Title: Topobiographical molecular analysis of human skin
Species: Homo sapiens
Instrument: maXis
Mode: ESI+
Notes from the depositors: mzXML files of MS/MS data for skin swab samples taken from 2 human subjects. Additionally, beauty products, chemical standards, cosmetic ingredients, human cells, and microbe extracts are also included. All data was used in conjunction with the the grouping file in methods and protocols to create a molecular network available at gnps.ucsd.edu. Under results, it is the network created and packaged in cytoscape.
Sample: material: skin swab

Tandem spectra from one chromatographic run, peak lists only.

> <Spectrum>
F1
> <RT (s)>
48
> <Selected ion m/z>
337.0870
119.0331=885
150.0660=1000
206.0946=731
264.8712=808
289.9656=769
295.1924=808
300.9763=769
321.0788=885
324.3575=769
335.1756=577
$$$$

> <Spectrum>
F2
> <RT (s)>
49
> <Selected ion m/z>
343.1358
105.0323=518
106.0349=125
157.0950=61
163.0737=1000
164.0762=219
187.0220=46
199.0461=64
201.0708=58
244.9812=58
251.1562=61
269.0976=76
271.9687=70
298.1477=58
309.2028=58
330.1299=61
341.0858=52
$$$$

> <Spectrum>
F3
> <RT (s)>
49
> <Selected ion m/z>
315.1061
94.0734=50
104.9048=50
105.0315=449
106.0351=76
137.0184=43
149.0566=1000
150.0608=152
153.9856=43
177.0872=150
185.9564=41
193.0335=63
201.0426=52
202.0446=52
221.1415=50
229.0759=50
245.0683=46
273.0780=65
286.0920=43
313.0710=59
313.1061=41
313.1699=130
313.2101=30
$$$$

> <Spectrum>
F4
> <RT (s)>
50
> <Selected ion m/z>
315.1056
105.0320=459
106.0380=64
123.0422=73
149.0579=1000
150.0620=224
157.0825=45
177.0905=200
178.0982=64
203.0633=59
209.9600=45
214.1551=47
274.0646=45
284.0243=52
291.1415=47
296.2352=59
297.2318=59
313.1590=68
$$$$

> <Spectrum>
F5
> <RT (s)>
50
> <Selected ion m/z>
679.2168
163.0725=38
226.0258=36
335.1811=34
337.1010=321
338.1013=143
339.1115=30
365.1343=1000
365.1756=75
366.1373=269
367.1501=67
368.1462=23
395.0717=46
404.2050=31
435.0630=31
543.1987=30
603.4191=41
616.1740=33
$$$$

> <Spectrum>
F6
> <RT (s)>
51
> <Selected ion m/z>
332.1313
105.0318=237
106.0359=34
131.0709=29
135.1006=30
137.0580=31
147.0780=31
149.0580=1000
150.0628=164
151.0638=27
188.1480=27
189.0244=31
201.0708=27
223.0259=27
272.0769=26
286.0920=27
313.2750=47
$$$$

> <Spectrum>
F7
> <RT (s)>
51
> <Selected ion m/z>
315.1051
105.0311=175
106.0322=33
131.0503=28
143.0385=25
147.0780=50
149.0578=1000
150.0606=120
151.0637=31
157.0824=26
177.0863=169
178.0982=26
199.0629=25
223.0704=27
244.0174=27
246.9955=26
249.0756=25
261.1792=30
272.0375=29
281.0799=26
289.0724=30
313.0979=29
313.1582=61
$$$$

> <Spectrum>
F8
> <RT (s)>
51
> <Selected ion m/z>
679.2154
106.0330=36
187.0260=44
337.1036=481
338.1035=180
343.1483=42
365.1329=1000
366.1380=194
367.1488=74
374.8629=44
409.2650=42
527.0435=40
528.1774=38
557.0646=50
585.0992=42
641.1773=40
$$$$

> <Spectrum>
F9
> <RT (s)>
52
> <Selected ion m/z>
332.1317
97.9617=20
105.0324=209
106.0333=25
133.0196=22
149.0576=1000
150.0598=127
157.0800=21
191.1789=20
262.9365=24
266.0178=28
273.0615=21
$$$$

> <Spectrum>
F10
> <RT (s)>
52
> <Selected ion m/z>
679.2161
139.0365=42
164.0747=59
207.0947=46
238.8984=50
337.1026=573
337.2663=42
337.3101=46
338.1044=214
362.1768=42
365.1326=1000
366.1357=389
405.0727=42
436.1334=46
555.0346=46
592.7271=46
$$$$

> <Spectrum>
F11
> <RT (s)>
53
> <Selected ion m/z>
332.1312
98.9520=26
105.0317=268
106.0360=46
128.1105=32
149.0578=1000
150.0619=133
200.8566=25
207.0318=23
208.9586=23
220.9966=26
285.0504=26
295.1889=26
$$$$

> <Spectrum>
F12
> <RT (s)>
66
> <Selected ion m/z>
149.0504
88.9370=163
97.0272=179
97.9912=187
105.0324=1000
109.0585=187
121.0282=179
122.0210=203
131.9972=293
138.0396=195
$$$$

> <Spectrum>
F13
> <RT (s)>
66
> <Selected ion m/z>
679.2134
274.0710=33
284.1112=37
337.1028=371
338.1053=97
339.1068=34
364.6896=31
364.7883=36
365.0542=33
365.1328=1000
365.3923=33
365.7421=30
366.1363=174
367.1310=42
401.9893=33
638.1400=31
$$$$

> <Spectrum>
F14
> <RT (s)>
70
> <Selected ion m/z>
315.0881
105.0315=243
149.0580=1000
150.0603=170
164.0580=45
177.0895=54
178.0947=41
189.0407=45
221.1473=49
245.0402=41
268.9800=47
295.0078=43
297.0465=47
299.0338=41
313.1598=92
$$$$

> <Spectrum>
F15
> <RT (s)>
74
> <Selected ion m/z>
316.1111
99.0410=22
105.0310=163
106.0358=30
117.0866=24
118.9202=25
127.0348=22
149.0579=1000
150.0610=130
169.0199=24
177.0900=109
179.0298=26
181.0792=22
185.1194=22
186.9199=26
196.0643=26
232.8373=30
251.9379=24
253.0405=24
299.2504=25
314.1639=37
$$$$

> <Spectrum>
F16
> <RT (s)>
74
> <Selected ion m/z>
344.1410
105.0319=603
106.0348=48
106.0543=64
149.0566=33
163.0731=1000
164.0785=198
192.0512=45
205.0056=55
209.0735=52
211.0646=60
213.1320=52
231.0599=69
244.0732=52
249.0368=48
276.9750=48
286.0379=79
317.0761=50
322.8193=52
326.6529=55
$$$$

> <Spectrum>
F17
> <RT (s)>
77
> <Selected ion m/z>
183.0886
97.9677=1000
98.9579=313
108.0807=406
113.9583=594
123.0419=250
126.0575=297
139.9781=391
141.0859=391
141.9567=969
143.9924=266
149.1346=313
157.9743=281
159.9663=532
165.0858=313
167.0355=360
181.0778=313
$$$$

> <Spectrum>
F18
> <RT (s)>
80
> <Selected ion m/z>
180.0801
115.0049=163
118.0459=193
125.0995=141
128.0093=178
128.9828=148
129.0190=148
139.9613=200
141.9557=296
143.1048=652
143.9912=156
147.0394=163
150.0708=193
159.0596=141
159.9672=178
162.0777=141
171.0829=1000
172.0889=163
$$$$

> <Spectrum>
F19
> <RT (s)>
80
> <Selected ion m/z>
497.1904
112.9883=48
163.0841=55
182.9752=50
194.0485=50
196.9981=53
220.9877=55
274.0645=63
335.0536=53
337.1012=1000
337.3028=35
338.1038=263
339.1090=53
349.0773=60
365.1363=113
429.1570=48
477.2640=53
481.9839=53
495.4284=78
$$$$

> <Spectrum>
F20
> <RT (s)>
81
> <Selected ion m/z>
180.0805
95.9707=288
97.9656=452
105.0311=315
106.0360=260
107.0826=315
111.0084=274
113.9583=288
123.0378=260
137.0580=288
139.9617=370
141.9578=411
143.1045=384
144.1081=301
147.0322=301
159.0295=260
159.9651=247
163.0257=315
165.0969=397
166.0529=274
171.0816=1000
172.0863=356
$$$$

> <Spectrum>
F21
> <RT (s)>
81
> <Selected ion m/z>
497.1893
105.0352=42
112.9587=50
139.0154=37
183.0989=46
213.0886=50
217.0714=58
257.0954=58
263.0590=39
275.9471=52
307.0041=44
337.1031=1000
338.1067=166
339.1127=31
345.1509=39
364.1621=42
365.1284=108
478.2461=44
481.2857=37
$$$$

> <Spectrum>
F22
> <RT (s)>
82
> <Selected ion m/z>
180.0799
97.9702=390
98.9599=407
99.0766=373
100.0348=424
106.0360=373
107.0827=627
109.0378=373
119.0807=407
124.0477=390
141.9556=593
142.9672=458
143.1037=881
145.9421=407
149.0569=373
157.0326=407
159.0797=475
159.9683=1000
160.9685=373
162.1866=390
165.0876=390
171.0802=441
172.0873=424
$$$$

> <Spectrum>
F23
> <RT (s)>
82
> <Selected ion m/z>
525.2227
198.9339=51
200.0684=51
206.0546=54
214.0154=51
214.9151=59
215.0025=51
237.2235=51
264.0822=56
311.0303=51
321.0645=64
337.1010=126
338.0956=59
339.1259=40
358.0907=51
365.1329=1000
365.2998=43
366.1338=281
367.1306=110
387.0746=56
395.1546=54
425.0154=51
500.2059=51
$$$$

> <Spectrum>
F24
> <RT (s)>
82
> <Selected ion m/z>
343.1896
95.0846=24
105.0312=363
106.0356=23
107.0395=23
143.1004=30
163.0728=1000
164.0762=84
165.0787=37
171.1331=21
172.0838=21
183.0969=986
184.1015=102
185.1067=23
185.1304=24
256.0764=22
283.0300=21
309.1585=34
341.2946=21
$$$$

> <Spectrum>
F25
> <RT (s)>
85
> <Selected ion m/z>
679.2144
106.0340=69
116.9856=81
163.0665=114
225.0585=53
233.8824=53
265.0039=53
332.9536=67
333.9847=78
337.1028=630
338.1042=111
339.1055=58
361.8535=50
365.1334=1000
366.1402=294
367.1374=117
500.0505=53
508.1255=61
563.1771=58
640.9913=64
647.5214=64
$$$$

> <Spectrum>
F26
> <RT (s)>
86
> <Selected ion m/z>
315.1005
105.0317=193
111.0546=49
149.0578=1000
150.0608=215
177.0882=90
178.0869=49
194.0791=43
207.0262=45
256.2642=49
265.0978=52
277.0812=54
289.0928=45
313.1612=76
313.2715=49
$$$$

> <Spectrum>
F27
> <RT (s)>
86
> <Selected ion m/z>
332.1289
99.0430=55
105.0318=252
106.0337=57
138.0560=42
142.0701=42
149.0582=1000
150.0619=148
150.8781=53
164.0810=44
183.1017=42
203.0661=53
222.8983=40
249.1531=44
253.0186=40
254.9387=53
$$$$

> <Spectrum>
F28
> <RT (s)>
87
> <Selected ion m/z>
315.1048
105.0327=426
106.0337=43
136.1216=51
148.9574=51
149.0579=1000
150.0593=141
157.0775=51
163.0816=74
177.0887=104
178.0962=48
201.1187=51
235.0452=59
250.8348=59
281.1866=56
284.8356=59
300.1213=51
313.1565=234
$$$$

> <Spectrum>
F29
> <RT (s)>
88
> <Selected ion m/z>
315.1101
105.0321=247
109.0647=38
143.1027=35
149.0570=1000
150.0625=163
163.0740=32
177.0899=166
178.0884=72
183.0935=35
184.0984=32
185.1411=33
237.1346=35
258.0207=33
261.0795=40
270.0996=37
272.1588=43
276.0692=35
290.9548=38
293.8786=37
299.1852=33
313.0792=33
313.1604=80
$$$$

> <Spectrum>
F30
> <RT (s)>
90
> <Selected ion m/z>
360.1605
97.9066=44
105.0320=309
105.0678=38
111.0063=52
123.1150=40
139.0107=44
140.0417=42
155.0631=46
161.0997=46
163.0733=1000
164.0758=170
199.0545=40
224.9927=40
$$$$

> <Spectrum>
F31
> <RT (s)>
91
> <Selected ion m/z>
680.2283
105.0346=99
227.0192=34
337.1016=566
338.1095=110
364.1280=34
365.1332=1000
366.1370=297
367.1348=41
383.0879=53
484.0288=35
511.4741=53
527.2001=44
546.5380=50
610.5655=34
644.0148=34
$$$$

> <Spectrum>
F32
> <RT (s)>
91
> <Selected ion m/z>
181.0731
97.9657=1000
105.0291=238
111.0818=274
119.0872=274
123.0408=298
137.9625=262
139.0013=238
139.9593=274
140.0370=298
140.9655=310
141.9583=929
146.0382=286
149.0132=310
155.0606=274
159.0621=322
159.9681=726
163.1222=286
164.9913=250
165.0893=929
177.9833=322
178.9927=298
179.0702=512
$$$$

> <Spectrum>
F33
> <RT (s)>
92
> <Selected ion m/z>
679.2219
166.9970=35
193.0445=35
223.0971=33
229.9462=47
235.0573=35
251.0174=42
262.0989=33
337.1015=490
338.1073=113
364.8985=35
364.9593=33
365.1339=1000
365.1834=38
366.1350=268
385.3437=40
467.0643=33
521.1188=40
522.9949=33
523.0494=33
576.0022=37
589.2037=37
590.9374=38
$$$$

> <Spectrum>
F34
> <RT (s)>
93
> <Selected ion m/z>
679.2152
124.9906=67
125.0884=47
197.1097=47
203.0830=54
221.0528=41
242.0090=45
243.0959=41
321.1072=43
327.9659=56
337.1011=614
338.1072=274
338.1724=43
339.1038=52
345.1620=50
365.1314=1000
366.1358=175
367.1436=112
431.0000=45
484.1163=47
518.1005=43
540.9977=58
664.0574=43
$$$$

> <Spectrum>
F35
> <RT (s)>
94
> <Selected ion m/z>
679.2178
147.0828=38
163.0689=38
190.9976=38
219.0915=44
232.9710=38
265.1268=38
311.0620=42
335.1738=46
337.1029=557
337.6827=44
338.1061=131
339.1039=65
356.9066=44
365.1348=1000
366.1353=230
367.1445=50
383.1015=44
419.9376=46
423.1976=42
464.4257=50
526.8669=40
571.4830=42
$$$$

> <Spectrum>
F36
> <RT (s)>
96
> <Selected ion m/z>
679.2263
163.0740=40
213.1060=46
337.1016=523
338.1025=102
358.8775=50
365.1322=1000
365.1917=35
366.1363=319
367.1372=62
420.9878=37
507.2204=40
508.0805=37
559.0186=42
590.9135=40
615.9864=37
618.4363=38
676.0952=37
$$$$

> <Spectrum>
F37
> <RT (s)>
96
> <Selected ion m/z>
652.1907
151.9815=38
163.0752=28
178.9954=41
193.0860=36
197.0078=29
199.0601=44
280.9300=33
291.0736=34
313.1624=33
337.1029=1000
337.7069=26
338.1046=196
339.1069=105
497.0317=36
525.4076=38
576.1599=36
616.1640=34
$$$$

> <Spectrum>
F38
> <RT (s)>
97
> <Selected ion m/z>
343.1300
105.0312=432
106.0352=101
158.9744=49
163.0737=1000
164.0783=243
165.0194=49
165.0833=49
215.0520=43
218.0362=52
255.0179=52
274.9439=54
281.0699=43
292.0206=52
309.2131=52
$$$$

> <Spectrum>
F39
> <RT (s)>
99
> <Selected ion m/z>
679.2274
105.0311=47
160.9886=55
194.0541=40
208.9730=47
232.9740=51
336.2228=40
337.1018=680
338.1098=102
339.1053=49
345.9788=42
354.1400=49
361.0425=40
365.1323=1000
366.1375=335
367.1331=28
383.0863=42
383.1262=44
444.0202=44
538.8818=40
549.6472=57
596.4308=42
670.5182=42
$$$$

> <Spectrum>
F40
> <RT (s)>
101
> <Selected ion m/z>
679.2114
149.0570=32
181.9709=35
255.1324=35
337.1025=393
338.1025=142
339.1084=43
347.0672=38
359.0095=32
365.1319=1000
366.1396=171
367.1356=50
367.2153=35
368.1417=37
391.3109=35
441.0844=33
460.6503=52
498.5543=37
581.0764=38
641.1072=33
$$$$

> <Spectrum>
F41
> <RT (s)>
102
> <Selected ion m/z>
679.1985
193.8354=39
223.0259=43
255.0879=41
335.0137=39
337.1019=646
338.1064=173
339.1043=39
365.1339=1000
366.1367=202
367.1355=69
368.1427=49
381.1054=39
409.0480=47
439.5323=41
529.0415=39
529.5355=39
591.1407=45
665.0366=39
$$$$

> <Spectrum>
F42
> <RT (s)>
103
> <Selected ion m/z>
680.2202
164.9148=41
210.8685=47
229.0278=45
327.1601=45
337.0999=579
338.1010=172
339.1000=33
340.0508=43
351.0714=47
351.2018=39
352.0406=51
365.1338=1000
366.1357=278
367.1461=78
400.1541=39
432.9341=39
461.1283=39
472.0060=41
568.5450=43
595.4196=35
643.7729=41
660.5376=41
$$$$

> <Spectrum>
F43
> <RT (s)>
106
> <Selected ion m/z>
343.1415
105.0306=504
106.0356=40
110.0908=49
137.0557=44
153.0545=42
163.0728=1000
164.0743=110
165.0743=40
169.1209=44
181.0495=47
194.0985=47
199.0854=42
217.0305=44
219.0121=42
221.0765=40
245.2022=40
261.0194=47
279.1003=40
284.0365=49
299.0891=47
301.0591=49
340.3514=42
$$$$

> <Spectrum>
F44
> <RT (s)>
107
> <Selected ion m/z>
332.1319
105.0326=424
106.0340=89
116.0714=46
133.0816=55
137.0022=48
149.0575=1000
150.0601=308
159.0798=63
171.1020=58
186.0676=46
200.9835=55
202.0362=53
230.1364=51
230.1725=48
251.1121=65
313.0428=53
$$$$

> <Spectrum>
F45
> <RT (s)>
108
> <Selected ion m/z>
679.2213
105.0291=35
131.0823=34
141.0458=29
163.0731=31
293.0886=36
313.1449=29
315.1217=32
320.9969=31
336.1866=29
337.1021=630
338.1045=101
339.1136=52
341.2176=31
365.1330=1000
366.1347=245
367.1398=48
399.4863=32
449.1083=28
472.4466=28
550.0018=31
564.0220=31
608.0383=28
$$$$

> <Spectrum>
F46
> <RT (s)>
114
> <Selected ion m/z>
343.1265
93.0331=48
103.0964=48
105.0324=452
107.0395=53
115.0498=60
126.9790=51
130.1643=60
135.1099=53
157.0851=48
162.8127=53
163.0725=1000
164.0753=176
164.0963=51
183.1395=60
195.0720=48
243.0155=51
243.0589=60
253.0725=60
257.0605=48
272.1525=53
273.1439=48
341.1541=53
$$$$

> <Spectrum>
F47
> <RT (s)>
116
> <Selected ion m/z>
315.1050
105.0322=327
115.0754=49
133.0839=44
149.0109=49
149.0580=1000
150.0368=42
150.0629=209
174.0009=44
174.0874=44
175.0910=46
176.1000=44
177.0891=49
178.0870=55
214.0098=51
216.1247=135
218.1362=44
223.0557=42
223.1062=44
224.0783=49
236.0890=46
271.0810=46
313.1592=116
$$$$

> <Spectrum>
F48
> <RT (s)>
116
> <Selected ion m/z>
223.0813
105.0323=511
110.9750=489
113.9627=467
121.1049=667
129.0688=467
145.1004=422
151.0248=511
160.9959=555
165.0017=511
168.1012=467
179.9677=467
182.9028=445
186.9093=511
193.0226=489
201.0456=467
205.0812=1000
205.1169=489
207.0634=733
207.0947=867
207.1342=933
208.0287=733
208.0975=489
$$$$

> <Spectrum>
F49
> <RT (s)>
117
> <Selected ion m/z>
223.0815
95.0498=379
97.9657=318
103.0540=318
106.0361=318
123.0826=303
144.0295=288
147.1119=364
153.0202=318
154.8925=318
168.1115=318
175.0726=364
177.0848=303
181.0549=379
181.0816=333
183.0749=364
186.1150=288
195.1053=303
197.1295=349
205.0799=485
207.0491=333
207.0996=1000
221.0702=333
$$$$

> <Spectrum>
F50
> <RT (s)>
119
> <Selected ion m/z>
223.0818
135.0455=525
137.0583=500
137.1000=650
141.9564=500
143.0006=750
149.0061=575
159.1124=550
169.0511=625
169.9208=500
177.0875=700
183.0976=950
183.1475=600
189.0190=525
192.0790=525
195.0942=500
196.9871=475
200.9723=525
205.0840=650
206.0405=500
207.0935=475
209.0063=425
221.0781=1000
$$$$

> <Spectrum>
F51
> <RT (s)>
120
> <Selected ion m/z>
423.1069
105.0312=120
123.0417=229
124.0451=82
139.0384=222
140.0407=77
147.0448=75
162.0602=58
163.0741=58
165.0535=101
194.9748=65
217.1390=63
223.0913=381
225.1071=564
232.9894=63
252.9998=58
253.1168=63
264.9932=82
273.0332=63
291.0826=1000
292.0846=101
302.0570=58
345.3360=80
$$$$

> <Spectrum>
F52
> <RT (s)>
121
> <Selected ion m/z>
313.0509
91.0532=65
105.0311=536
149.0566=1000
150.0606=171
161.0469=102
167.0640=78
177.0849=68
182.0863=92
209.1112=72
273.0421=65
284.0580=72
297.0675=72
298.0827=68
311.1477=92
311.2589=48
$$$$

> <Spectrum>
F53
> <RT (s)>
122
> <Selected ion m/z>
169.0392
109.0270=429
109.0586=56
110.0287=72
111.0047=240
112.0079=56
112.0458=61
116.9620=56
123.0225=56
126.0292=227
127.0369=72
129.0417=59
132.0241=61
140.8311=61
141.0525=1000
142.0554=93
148.0708=77
152.1116=75
157.0477=59
158.9295=61
162.0728=67
167.0692=93
167.1026=141
$$$$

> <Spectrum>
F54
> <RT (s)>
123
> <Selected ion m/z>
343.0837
97.0607=36
105.0309=334
106.0340=64
115.0349=39
116.0693=34
141.0483=45
163.0733=1000
164.0765=134
166.0172=44
173.0800=39
181.0487=123
182.0519=36
184.0770=39
193.0473=41
194.1125=42
199.0603=36
256.8949=36
263.0303=36
270.0640=36
299.1134=41
325.0905=90
327.0812=69
$$$$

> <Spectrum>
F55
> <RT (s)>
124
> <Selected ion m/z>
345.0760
105.0319=388
106.0352=142
123.0432=130
135.0059=47
163.0352=85
163.0737=1000
164.0773=125
167.0691=54
171.0963=64
173.0738=54
177.0522=80
178.0551=54
187.0017=50
193.0483=203
205.0429=102
227.0254=47
263.0656=47
275.0134=50
279.0838=50
281.0468=47
285.0730=47
327.0971=83
$$$$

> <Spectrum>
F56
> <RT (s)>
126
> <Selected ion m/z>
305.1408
94.0403=158
95.0459=25
108.9984=35
112.9863=25
122.0344=84
123.0379=53
136.9417=25
137.0577=1000
138.0613=197
139.0624=64
152.0584=46
153.0661=43
167.0743=30
169.0613=52
199.0435=34
207.1350=26
213.0875=58
241.0850=47
273.1079=54
274.1147=74
285.1121=37
285.2669=36
$$$$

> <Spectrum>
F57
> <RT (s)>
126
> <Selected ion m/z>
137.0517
94.0407=623
103.0399=600
107.0498=533
112.0438=623
114.0433=445
116.9728=467
121.0302=356
121.0480=733
122.0332=1000
$$$$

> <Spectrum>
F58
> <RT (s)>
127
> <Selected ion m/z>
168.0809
96.0857=73
111.0023=81
112.0437=113
117.0889=285
118.0926=67
123.0759=78
125.9840=84
126.0264=81
126.0889=78
129.0372=76
131.1033=198
132.1093=64
141.0860=122
143.1005=67
143.1266=73
147.0309=76
148.0756=64
149.0231=64
149.1152=1000
150.1181=102
151.1250=73
166.0782=67
$$$$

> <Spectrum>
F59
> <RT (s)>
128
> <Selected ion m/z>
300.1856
94.0391=78
105.0312=126
122.0338=190
126.0889=70
133.0843=315
137.0576=1000
149.1202=64
168.0368=72
177.0882=211
177.1099=64
178.0950=110
181.0639=64
195.1248=64
222.0829=70
226.8637=61
237.1441=61
240.1633=64
241.0847=80
257.1180=70
258.2595=104
283.1730=471
284.1736=104
$$$$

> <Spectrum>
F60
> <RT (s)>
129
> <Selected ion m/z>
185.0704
95.0108=30
97.9691=26
110.0340=30
123.0414=30
125.0572=269
126.0610=21
139.0362=42
141.9563=30
153.0530=1000
154.0587=245
155.0626=57
159.9669=31
165.0857=21
167.1031=33
170.0547=80
$$$$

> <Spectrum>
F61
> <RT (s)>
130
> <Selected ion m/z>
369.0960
95.0827=372
105.0291=431
139.0038=372
139.0343=392
140.0700=412
170.0556=392
171.0980=588
172.0969=372
203.0237=451
203.0464=412
207.0405=372
207.0605=470
211.0649=510
219.0180=412
241.0421=470
265.0299=392
267.0924=412
269.0227=529
278.0683=372
294.0902=490
366.1429=1000
367.1401=882
$$$$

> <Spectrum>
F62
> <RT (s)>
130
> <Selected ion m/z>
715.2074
125.0598=31
154.0591=31
155.0657=32
185.0782=101
186.0785=28
188.0881=28
217.0013=28
251.0145=31
322.0273=30
325.1566=33
347.1306=45
349.1333=51
365.1339=78
366.1067=30
366.1428=56
369.1136=1000
370.1146=205
386.1836=33
387.1353=39
410.1466=44
530.1535=32
539.1592=47
$$$$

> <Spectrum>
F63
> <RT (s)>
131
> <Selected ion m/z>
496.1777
110.0339=73
115.0352=65
125.0583=80
153.0531=311
154.0594=151
155.0616=53
170.0561=60
171.0552=94
181.0468=48
185.0780=1000
186.0824=91
187.0815=44
197.0777=50
221.0836=41
251.0939=94
263.0863=68
281.1046=62
311.1132=57
347.0709=47
347.1352=121
348.1386=71
432.1363=63
$$$$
